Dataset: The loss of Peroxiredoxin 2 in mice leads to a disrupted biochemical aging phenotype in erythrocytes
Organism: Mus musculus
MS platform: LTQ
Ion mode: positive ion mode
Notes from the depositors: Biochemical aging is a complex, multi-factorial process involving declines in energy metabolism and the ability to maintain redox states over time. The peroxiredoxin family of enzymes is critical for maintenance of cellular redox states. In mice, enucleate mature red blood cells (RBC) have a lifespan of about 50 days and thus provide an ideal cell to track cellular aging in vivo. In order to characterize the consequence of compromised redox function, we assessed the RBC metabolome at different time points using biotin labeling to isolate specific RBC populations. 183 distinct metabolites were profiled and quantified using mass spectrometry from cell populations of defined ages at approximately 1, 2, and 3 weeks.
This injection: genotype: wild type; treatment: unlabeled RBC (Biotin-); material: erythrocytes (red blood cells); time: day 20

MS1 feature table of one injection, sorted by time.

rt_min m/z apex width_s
0.07 394.4 2.9e4 17
0.16 419.0 8.0e3 12
0.26 329.6 9.6e3 3
0.39 411.8 6.5e3 8
0.49 411.1 6.3e3 12
0.51 278.4 8.2e3 12
0.53 139.0 4.2e4 4
0.53 121.0 3.8e4 4
0.53 234.1 3.4e4 4
0.53 163.0 2.1e4 4
0.53 179.0 1.7e4 7
0.53 235.1 9.9e3 6
0.54 164.9 4.9e4 4
0.54 138.1 2.0e4 4
0.54 120.1 1.8e4 4
0.54 132.2 7.6e3 6
0.55 394.4 2.9e4 9
0.55 242.2 6.6e3 2
0.56 166.9 5.9e4 4
0.56 166.1 4.8e4 4
0.56 150.2 3.2e4 4
0.56 136.3 2.5e4 7
0.56 164.1 2.0e4 4
0.56 106.1 1.5e4 4
0.56 161.1 1.2e4 6
0.56 285.2 8.5e3 3
0.56 248.7 6.2e3 2
0.56 162.1 8.9e3 5
0.58 273.0 1.6e4 2
0.58 289.0 1.4e4 2
0.58 424.7 9.5e3 2
0.58 305.0 9.1e3 3
0.58 388.9 8.2e3 2
0.58 524.7 6.8e3 2
0.58 340.9 6.8e3 3
0.58 660.5 6.2e3 2
0.58 492.8 5.9e3 3
0.59 173.1 3.1e4 11
0.59 188.1 1.4e4 4
0.59 372.9 1.3e4 2
0.59 508.6 1.3e4 2
0.59 142.2 6.3e3 6
0.59 540.7 6.2e3 2
0.60 298.2 5.3e4 6
0.60 650.7 2.7e4 5
0.60 239.1 1.7e4 6
0.60 154.1 1.4e4 7
0.60 456.8 1.1e4 2
0.60 582.7 4.1e4 4
0.60 312.9 2.5e4 5
0.60 226.3 2.3e4 2
0.60 127.1 1.8e4 9
0.60 718.6 1.6e4 4
0.60 351.1 6.8e3 5
0.60 140.1 6.5e3 7
0.60 240.2 6.4e3 3
0.61 734.6 3.4e4 4
0.61 531.7 1.4e4 2
0.61 346.4 1.1e4 3
0.61 444.1 1.0e4 2
0.61 713.8 9.7e3 2
0.61 618.7 8.6e3 4
0.61 838.6 6.4e3 3
0.62 514.7 5.6e4 4
0.62 818.5 4.3e4 3
0.62 417.3 3.9e4 6
0.62 245.0 3.9e4 5
0.62 430.8 3.1e4 4
0.62 362.8 2.7e4 5
0.62 836.5 1.9e4 3
0.62 463.8 1.4e4 4
0.62 428.0 1.4e4 2
0.62 736.5 1.1e4 4
0.62 701.6 7.9e3 3
0.62 850.4 5.9e4 3
0.62 512.6 2.5e4 2
0.62 886.4 2.4e4 3
0.62 816.4 1.5e4 3
0.62 678.3 1.3e4 3
0.62 229.1 1.2e4 5
0.62 511.7 9.0e3 4
0.62 336.2 6.6e3 6
0.63 750.5 6.1e4 5
0.63 290.9 6.1e4 3
0.63 564.6 5.1e4 3
0.63 442.7 3.7e4 3
0.63 784.4 3.5e4 3
0.63 596.5 3.1e4 3
0.63 433.2 2.8e4 4
0.63 814.5 2.8e4 2
0.63 526.6 2.0e4 3
0.63 884.5 1.9e4 2
0.63 141.2 1.9e4 5
0.63 852.5 1.9e4 3
0.63 374.7 1.8e4 2
0.63 854.5 1.2e4 3
0.63 952.4 1.1e4 2
0.63 724.5 1.1e4 2
0.63 920.3 1.0e4 3
0.63 376.7 1.0e4 3
